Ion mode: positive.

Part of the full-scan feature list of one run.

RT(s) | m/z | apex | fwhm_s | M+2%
927 | 301.146 | 9.0e0 | 5 | -
928 | 534.520 | 2.5e1 | 6 | -
928 | 622.640 | 2.4e1 | 6 | -
928 | 714.700 | 9.1e0 | 5 | -
928 | 516.474 | 8.5e0 | 4 | -
928 | 544.473 | 8.1e0 | 3 | -
928 | 578.568 | 3.1e1 | 3 | -
928 | 568.582 | 2.6e1 | 4 | -
928 | 572.536 | 2.1e1 | 6 | -
928 | 246.891 | 8.1e0 | 4 | -
928 | 112.085 | 8.1e0 | 4 | -
929 | 576.567 | 3.2e1 | 10 | -
929 | 102.134 | 2.1e1 | 7 | -
929 | 567.570 | 1.9e1 | 5 | -
929 | 507.478 | 8.1e0 | 5 | -
930 | 540.558 | 3.2e1 | 5 | -
930 | 606.597 | 2.8e1 | 4 | -
930 | 668.643 | 1.2e1 | 5 | -
930 | 696.718 | 5.1e0 | 3 | -
930 | 602.574 | 2.3e1 | 4 | -
930 | 520.497 | 2.2e1 | 7 | -
930 | 690.678 | 1.7e1 | 5 | -
930 | 572.518 | 1.5e1 | 4 | -
930 | 484.499 | 1.4e1 | 8 | -
930 | 641.601 | 1.1e1 | 5 | -
930 | 149.030 | 9.1e0 | 4 | -
931 | 146.982 | 3.0e1 | 6 | -
931 | 507.286 | 2.9e1 | 5 | -
931 | 632.615 | 2.7e1 | 6 | -
931 | 582.605 | 2.7e1 | 6 | -
931 | 596.622 | 2.5e1 | 5 | -
931 | 622.622 | 2.3e1 | 4 | -
931 | 506.472 | 1.4e1 | 4 | -
931 | 631.595 | 1.3e1 | 12 | -
931 | 113.968 | 1.3e1 | 4 | -
932 | 560.534 | 2.4e1 | 6 | -
932 | 101.511 | 2.3e1 | 8 | -
932 | 670.632 | 1.5e1 | 9 | -
932 | 525.531 | 1.3e1 | 4 | -
932 | 615.590 | 1.2e1 | 5 | -
